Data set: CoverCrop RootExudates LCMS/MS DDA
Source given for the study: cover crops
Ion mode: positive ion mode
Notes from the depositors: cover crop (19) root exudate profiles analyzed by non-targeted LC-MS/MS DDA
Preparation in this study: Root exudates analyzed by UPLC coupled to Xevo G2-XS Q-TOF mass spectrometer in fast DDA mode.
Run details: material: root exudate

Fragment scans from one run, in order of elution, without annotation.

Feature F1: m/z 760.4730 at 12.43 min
vs (50-100%):
760.4822
m (4-15%):
311.8787 506.2637
w (0-4%):
117.0995 175.1380 176.9849 201.1599 219.1786 222.1792 291.1961 333.1784 382.3280 395.2257 406.3114 407.2128 481.2682 577.4144 620.4386 664.6334 673.5449 678.9606 690.3328 701.2425 713.0217 714.4562 714.6242 718.3216 725.5140

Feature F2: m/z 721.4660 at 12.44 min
vs (50-100%):
721.4678
s (15-50%):
426.4034
m (4-15%):
184.0746 202.0439 207.1129 237.0939 249.1494 358.9513 375.0273 392.2151 412.2114 435.3083 447.2528 486.8952 510.9762 536.2226 551.2708 580.5105 623.5074 629.2918 641.0139 647.4139 661.2752 661.4683 669.0707 679.1807 715.0212

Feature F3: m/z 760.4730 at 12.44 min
vs (50-100%):
70.0730 108.0473 129.0614 142.9472 177.0245 241.0822 273.1711 278.9398 305.2289 364.1565 395.2123 405.2718 415.2061 483.3325 489.2867 563.4249 564.6136 586.3574 629.0141 635.4146 640.5341 642.9038 670.4152 689.5246 726.4390 734.0743
s (15-50%):
330.1096 357.1185

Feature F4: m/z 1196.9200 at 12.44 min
vs (50-100%):
117.0971 859.3203 1071.4429 1196.9344
s (15-50%):
175.1273 233.1656 234.1824 349.2537 581.4266 581.4435 612.4084 736.9944 781.4340 872.6691 881.4985 885.4368 1064.5697 1097.3969 1122.1536 1133.7867 1179.5715 1179.8011 1180.8488

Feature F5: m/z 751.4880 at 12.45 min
vs (50-100%):
195.1365 248.9638 286.1879 371.1987 403.2346 470.3346 493.9865 584.4600 629.9255 650.4206 662.2902 707.5276 746.2478
s (15-50%):
224.0410 255.2180 278.1399 356.0696 356.1571 447.3417 455.2917 505.3994 531.0978 543.4152 549.4213 569.3099 574.3836 705.3986 706.3770

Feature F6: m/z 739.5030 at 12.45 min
vs (50-100%):
739.5062
s (15-50%):
598.4818 598.4998
m (4-15%):
101.0998 174.0272 175.1443 303.2106 318.1675 341.1972 432.7833 469.2862 568.3513 576.5146 577.5173 581.1048 597.4922 597.5157 599.4983 605.3496 619.1028 627.3172 658.9521 696.4623 698.4732 731.5038 737.4886
w (0-4%):
120.9694 175.1237

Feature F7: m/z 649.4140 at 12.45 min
vs (50-100%):
251.1077 408.9834 432.8986
s (15-50%):
117.0903 213.1134 269.2232 274.0551 310.1954 319.1747 355.8668 369.1991 385.3138 432.7588 439.8300 445.3569 462.2965 489.1665 507.2801 518.0090 518.3628 544.8888 549.3359 551.3893 556.8194 606.9172 608.3624 610.0466 632.4367

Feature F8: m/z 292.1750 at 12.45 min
vs (50-100%):
91.0559 207.1101 208.1202 221.1212 222.1331 234.1261 235.1348 249.1467 277.0926
s (15-50%):
93.0682 97.0656 105.0716 121.0313 122.0285 142.0824 146.1063 180.0932 195.0968 209.1190 215.8627 230.1605 248.1470 250.1651 263.0930 263.1665 264.0839 276.0818 277.1822

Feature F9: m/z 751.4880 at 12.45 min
vs (50-100%):
751.4984
w (0-4%):
72.0546 89.0741 97.0642 165.0919 225.0920 228.1628 277.1397 287.2044 327.2150 401.2411 465.0300 519.2949 542.9811 549.3862 575.3765 613.7424 616.5173 622.1111 625.2894 647.4061 648.4269 665.2186 666.3812 667.3246 676.7692 678.4356 688.5272

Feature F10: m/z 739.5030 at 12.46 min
vs (50-100%):
739.5075
s (15-50%):
598.4889
m (4-15%):
120.9758 164.0126 166.1039 214.9742 356.0810 445.0437 576.5220 597.4824 677.4520 696.4447 696.4713 697.4766
w (0-4%):
271.1846 351.0900 351.1834 405.1481 413.2158 471.3578 576.5012 577.5092 613.1873 616.5071 658.9852 695.3856 699.5134 716.4727

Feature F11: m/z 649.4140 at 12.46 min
vs (50-100%):
649.4063
s (15-50%):
172.0466 310.9430 337.9350 345.1552 386.2273 407.2361 415.2568 420.3568 421.2191 498.2957 533.1492 580.4499 585.3616 593.4047 605.1130 611.3651 620.3782 631.3924 633.4805 636.1633 640.6180
m (4-15%):
379.3065 597.4197 614.4776 631.4722 633.3835 640.9030

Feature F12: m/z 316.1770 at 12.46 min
vs (50-100%):
91.0588 137.0942 173.0683 175.0437 301.1790
s (15-50%):
117.0694 123.0489 173.1364 188.9913 196.1133 201.1613 230.9745 232.1107 246.1142 257.2249 258.1286 271.1350 273.1446 274.0849 275.1795 275.2168 276.1728 287.1567 287.1671 288.1479 288.1800 302.1957

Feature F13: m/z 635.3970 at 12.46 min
vs (50-100%):
635.3946
s (15-50%):
607.3709
m (4-15%):
269.2031 281.0888 296.1407 301.0807 380.1610 411.1249 472.3005 475.3499 486.3448 495.3954 504.1008 520.3740 554.9493 573.4876 583.2729 594.3755 595.4565 599.4441 607.3427 608.3661

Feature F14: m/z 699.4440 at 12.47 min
vs (50-100%):
516.4451 535.5025 537.4428 657.4477 693.7260
s (15-50%):
206.1201 207.1029 245.0433 311.3069 344.0841 443.8862 471.0032 536.5104 559.4602 560.3052 567.3796 600.3515 603.5188 639.3683 645.4520 661.3047 663.9387 672.3469

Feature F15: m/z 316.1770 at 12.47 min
vs (50-100%):
147.0510 175.1534 205.0858 215.1059 243.0089 260.1437 273.1480 273.1659 274.1578 301.1525
s (15-50%):
120.0922 145.1073 163.1427 188.0724 188.1535 193.0765 205.0226 213.0092 216.1283 228.1927 231.0279 245.1907 259.1043 287.1306 288.1729 288.1838 301.1906 302.1939

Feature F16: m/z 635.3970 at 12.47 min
vs (50-100%):
172.1124 277.1768 428.2563 608.4208 619.3763
s (15-50%):
124.1088 173.0870 230.0871 233.2469 243.1578 253.1373 317.1507 326.2558 347.0017 379.2037 394.1122 397.7526 419.2124 429.3002 473.0052 491.4181 494.3900 526.3142 562.2736 585.1419 598.8889 617.3793

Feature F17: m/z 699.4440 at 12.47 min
vs (50-100%):
115.0721 481.3375 646.7086 657.4264 657.4576 686.8914
s (15-50%):
120.9656 131.0698 184.0737 250.0743 262.1485 262.1816 387.7560 425.1077 444.2307 490.6632 497.3374 547.3228 558.4479 559.4699 587.0758 611.8929 655.4329 656.4860 658.3303 670.4377

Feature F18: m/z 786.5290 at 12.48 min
vs (50-100%):
786.5369
s (15-50%):
761.3820
m (4-15%):
108.0597 180.9059 283.2619 341.2021 399.2615 416.3026 533.3493 548.2252 549.4932 552.4926 631.1343 712.6284 724.4601 728.4609 743.4666 744.4642 764.5115 776.5081

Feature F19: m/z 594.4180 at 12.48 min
vs (50-100%):
335.1531 421.3139 507.4053 554.2078 585.9505
s (15-50%):
148.0244 149.0221 149.0300 175.1316 194.0781 252.1379 253.1470 281.0530 317.2170 324.1077 331.2081 340.0212 342.7295 349.1739 435.1356 489.3405 507.3352 511.1862 525.3111 527.3265 547.3954 558.4885 575.5007

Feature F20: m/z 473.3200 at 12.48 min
vs (50-100%):
433.2608
s (15-50%):
111.0424 116.0528 145.0928 188.1100 195.0050 196.0149 207.2175 211.0912 220.0891 231.0771 244.8699 260.1141 271.8842 277.1491 282.2636 343.1318 367.2896 370.9532 391.9704 434.2078 437.3562 446.2406 456.4265

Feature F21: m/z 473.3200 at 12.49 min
vs (50-100%):
146.9265 217.0738 244.1174 300.1369 417.0730
s (15-50%):
101.0732 156.8908 160.0766 164.9290 175.0594 215.9462 223.0955 251.0388 265.1066 268.2501 274.1689 275.1749 306.1267 349.1253 361.2592 396.1986 453.7703 457.3115

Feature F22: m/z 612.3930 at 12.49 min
vs (50-100%):
528.3406

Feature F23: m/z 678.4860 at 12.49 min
vs (50-100%):
537.4857
s (15-50%):
182.1624 409.2836 537.4671 537.5119 538.4757 538.4927 538.5114
m (4-15%):
107.9708 123.1155 141.9632 200.9873 230.1201 311.1504 326.2681 329.0653 353.3018 383.2591 523.7906 537.2894 537.6375 545.4728 618.5111 633.2155 637.3541 638.3156 649.4847 650.0586

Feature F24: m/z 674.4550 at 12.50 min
vs (50-100%):
199.1360 304.2057 319.3124 333.1739 404.3293 505.1808 535.4808 545.3734 578.3827 592.1116 674.4507
s (15-50%):
133.0754 175.1314 186.1262 189.1179 207.0612 215.1396 271.2486 332.0511 373.1950 375.2074 397.2555 419.2569 436.2509 441.2575 474.1656 497.0825 621.4315

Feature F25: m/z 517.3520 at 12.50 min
vs (50-100%):
327.8636 390.3164 454.4213
s (15-50%):
123.0428 147.0816 159.0803 184.8811 220.0359 229.1177 271.1308 299.0421 301.1391 318.2611 329.2569 348.9835 359.3211 436.2638 473.4131 476.3274 477.2550 477.4207 489.6772

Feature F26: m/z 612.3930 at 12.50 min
vs (50-100%):
206.0454 221.0525 350.3432 415.2335 418.2876 434.8608

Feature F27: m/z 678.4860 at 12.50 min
vs (50-100%):
537.4849
s (15-50%):
538.4877
m (4-15%):
115.9647 123.1170 182.1239 189.1582 191.1217 193.0792 211.0004 235.2133 245.2257 302.0700 342.1274 404.2982 428.2772 454.2824 512.2938 530.4130 537.4522 565.2066 614.6340 615.6261 632.3748 632.4158 636.3028 643.4841 650.4189 661.4593

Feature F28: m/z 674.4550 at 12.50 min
vs (50-100%):
674.4639
s (15-50%):
103.0585 172.1077 174.0266 189.0582 191.0228 203.1787 205.1455 208.0942 227.1240 272.7958 285.1027 302.1085 320.2946 349.2594 361.3058 363.0991 367.2535 414.9808 415.8580 489.0579 490.0192 494.2844 498.9805 590.2949 604.4487 612.4969 635.4100

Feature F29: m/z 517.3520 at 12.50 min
vs (50-100%):
119.0874 200.1192 271.2686 353.1168
s (15-50%):
118.9709 131.0809 150.0636 164.0666 235.0030 243.0643 251.1599 257.2025 265.1643 277.2021 319.1818 381.3022 391.1377 405.1602 426.8740 444.8095 476.3341 478.0583 500.4649 515.4322

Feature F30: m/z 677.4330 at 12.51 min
vs (50-100%):
677.4377
s (15-50%):
537.4753 537.4942
m (4-15%):
191.0681 298.2868 302.1509 315.1803 535.4887 540.6305 595.3683 618.5594 637.4712 643.2181 646.9379 660.0540
w (0-4%):
101.0631 177.1292 296.2747 363.2107 378.0625 438.2841 486.4101 496.3254 512.6605 527.3293 573.3146 576.3864 650.4149

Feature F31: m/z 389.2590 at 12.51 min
vs (50-100%):
175.0556 231.1237 336.2294 339.2959 356.2693 371.2831
s (15-50%):
74.0955 105.0690 111.1230 138.0444 148.0328 157.1071 161.0420 163.0522 163.0598 179.0922 181.0775 189.0847 203.0908 229.1048 251.1540 273.1609 299.2749 301.1991 303.2891 331.1387 359.1610 389.2565

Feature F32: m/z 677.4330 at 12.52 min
vs (50-100%):
537.4933
s (15-50%):
631.4849
m (4-15%):
97.0673 145.1012 239.1127 257.1888 294.2265 295.1185 404.1823 410.3140 522.3636 524.3447 536.4699 536.4851 537.5728 572.3969 597.2797 600.5388 631.4670 640.5549 641.9317 658.0944
w (0-4%):
117.0520 163.0391 322.0238 363.9319 385.1694 535.4967

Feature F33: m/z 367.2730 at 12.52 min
vs (50-100%):
85.1030 97.0942 123.1207 149.1348 169.1028 179.0773 199.0028 207.0427 219.1427 223.0011 223.1413 265.1144 285.2324 321.1678 324.1326 326.9822 327.3533 336.0776
s (15-50%):
81.0603 93.0732 149.0987 154.1067 203.1461 211.1594 237.1609 279.1542 286.2190 307.1573

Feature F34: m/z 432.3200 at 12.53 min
vs (50-100%):
391.2967
s (15-50%):
107.0506 297.1286 327.1795 392.2873 415.2843
m (4-15%):
60.9921 95.0851 166.0054 201.0676 205.0716 214.9922 216.0325 216.0781 260.9787 263.2019 286.1625 303.2538 367.2322 370.3199 374.0570 383.3719 387.1878 391.2618 400.1995 432.3148

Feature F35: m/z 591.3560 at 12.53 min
vs (50-100%):
161.0277 257.1681 505.3575 532.0325 551.2406 556.4395 573.1740 574.5361 591.3520
s (15-50%):
80.9473 177.1602 229.1435 278.1816 304.2097 312.2672 319.2529 357.1876 384.2943 389.1803 405.2661 408.4263 441.2070 442.9727 507.9668

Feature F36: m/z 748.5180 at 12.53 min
vs (50-100%):
173.1113 185.1133 191.1251 207.0707 215.1438 243.1580 267.1833 289.1948 380.3438 396.3246 403.2153 409.1244 423.1033 476.1540 491.9649 499.2446 512.1985 515.1489 527.9656 532.3693 592.7104 613.2668 621.4285 649.4118 655.3690 706.4618 730.5201 735.4011

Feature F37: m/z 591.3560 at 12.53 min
vs (50-100%):
112.0519 373.3558 421.1641 493.2860 507.3843 546.0586 574.4322 574.4744
s (15-50%):
141.0903 173.0903 195.1171 199.1458 215.0737 231.1393 236.1168 253.0452 261.1743 283.1697 291.2611 358.1317 454.9774 456.9720 505.2362 509.2959 510.2335 532.2467 574.5158 577.3521

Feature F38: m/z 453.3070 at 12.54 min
vs (50-100%):
413.2810
s (15-50%):
413.2979
m (4-15%):
107.0871 109.0990 133.0887 162.0926 171.0982 189.1601 191.1531 208.8893 208.9277 247.0931 255.1631 259.1119 287.1301 299.1715 301.2112 315.0911 328.1286 371.1688 372.1641 372.1833 381.3095 393.3420 411.2617 412.2520 412.2817 413.2166

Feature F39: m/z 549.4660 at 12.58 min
vs (50-100%):
95.0835 123.1207 219.2065 237.2243 239.2431
s (15-50%):
81.0682 81.0807 97.1050 97.1099 98.1068 108.0909 109.0983 109.1045 113.1008 121.1018 127.1138 135.1241 138.0974 163.1449 210.1154 243.9537 312.2747 347.2329 354.1951 397.2557 463.2890 470.3368 533.3594

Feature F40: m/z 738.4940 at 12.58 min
vs (50-100%):
738.4971
s (15-50%):
164.0098 597.4907 695.4633
m (4-15%):
120.9700 575.5003 597.4686 598.4886 696.4745 699.4517
w (0-4%):
117.0680 120.9584 265.2617 276.7522 305.0979 339.9136 413.2145 442.2644 459.2477 498.8750 511.7948 521.3530 548.7003 549.5081 590.3898 615.5084 692.4734 696.4550

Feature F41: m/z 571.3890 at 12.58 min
vs (50-100%):
83.0782 133.0861 351.1899 566.8814
s (15-50%):
89.0563 125.0939 133.0779 198.1241 207.0549 286.7646 287.1420 301.1332 319.1617 329.1663 329.2121 349.2601 358.6857 367.2993 371.2189 390.0698 442.2148 482.0522 490.9572 512.2578 514.3787 535.3897 554.4228

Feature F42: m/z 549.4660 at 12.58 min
vs (50-100%):
83.0886 95.0881 97.0992 135.1177 237.2200
s (15-50%):
81.0685 82.0688 93.0669 109.0952 123.1130 123.1188 125.0993 137.1296 150.1332 169.1587 225.2090 239.2387 240.1942 243.0254 287.1146 297.2923 304.1568 311.3102 368.2831 428.3600 431.1393 508.9838 532.3580

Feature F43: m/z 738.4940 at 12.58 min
vs (50-100%):
164.0148 695.4604
s (15-50%):
164.0067 575.5104 597.4805 597.5088 696.4763
m (4-15%):
120.9717 415.2286 452.2062 456.2444 497.2549 527.0376 531.1531 557.3759 576.5046 598.3394 598.4776 598.5192 599.4821 612.2756 615.5102 618.1255 634.3668 655.3785 660.3824 721.4281 724.5910

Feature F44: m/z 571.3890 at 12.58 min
vs (50-100%):
107.9715 134.1043 383.3660 490.9513
s (15-50%):
100.1189 117.0878 133.0779 210.1253 241.1050 275.1650 279.1057 317.2019 331.2041 346.8618 352.6876 369.0880 371.1711 387.8390 405.2099 413.4962 490.1187 503.9786 511.3469 518.4593 531.3185 547.9369

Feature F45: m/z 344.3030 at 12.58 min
vs (50-100%):
109.1016 121.0673 218.1262 260.0865 308.2272 342.2032
s (15-50%):
78.9855 95.0830 133.0629 161.0355 162.1400 168.0672 174.1218 187.0000 193.1060 208.2058 217.1517 231.1923 232.1816 246.2124 253.1787 288.1708

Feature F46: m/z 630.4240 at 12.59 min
vs (50-100%):
117.0908
s (15-50%):
121.0932 158.0829 223.0606 229.1661 250.8952 291.2066 313.1983 331.2270 371.1098 429.2896 445.2939 472.7872 494.1196 505.3414 528.3291 589.2921 630.4272
m (4-15%):
245.0605 281.0258 357.0730 373.1135

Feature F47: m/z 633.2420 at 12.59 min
vs (50-100%):
282.1903 330.2460 337.0386 605.4026 628.5813
s (15-50%):
165.0943 200.1541 282.2775 285.1696 297.0947 303.0952 307.1635 311.2607 330.3033 359.0669 361.2016 371.1595 399.1962 406.7534 424.7777 438.2055 489.8851 490.3012 499.4312 529.6372 535.4017 536.4373 571.4739

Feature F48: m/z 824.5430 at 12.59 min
vs (50-100%):
824.5383
m (4-15%):
713.4020 790.6603
w (0-4%):
140.0769 162.0857 197.0791 448.9804 469.3037 521.3326 550.4999 608.3320 612.4092 615.3472 665.2829 718.3337 737.3876 740.4593 751.4610 756.9741 788.4801 819.2935 822.0673

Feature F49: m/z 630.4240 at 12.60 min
vs (50-100%):
117.0885 133.0874 157.1059 175.1343 186.1236 218.0761 223.0699 233.1885 255.1658 293.2020 314.2168 355.0739 358.3640 533.3866 619.4108
s (15-50%):
161.1138 225.0626 311.1381 313.9988 336.2555 349.2601 371.2491 406.0502 429.1028 561.3525 589.3474 604.4015 613.5375

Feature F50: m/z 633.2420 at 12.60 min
vs (50-100%):
336.2265 541.2946 613.3987
s (15-50%):
77.0338 115.9552 120.9717 121.1004 175.1299 191.0755 247.1007 253.1447 258.1808 283.2806 295.1441 334.9551 345.1228 350.1990 363.2340 374.8033 379.3360 495.2540 502.2776 505.1995 532.3487 599.4948 615.4581

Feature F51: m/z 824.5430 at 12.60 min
vs (50-100%):
824.5398
m (4-15%):
283.1256 354.2300 427.2726
w (0-4%):
176.0955 176.1028 235.1664 287.2371 330.1640 421.2598 435.3824 461.3867 471.3351 523.8071 596.1078 641.4269 701.9186 710.9292 713.3336 762.6125 788.5807 797.4327 802.9675 808.5389
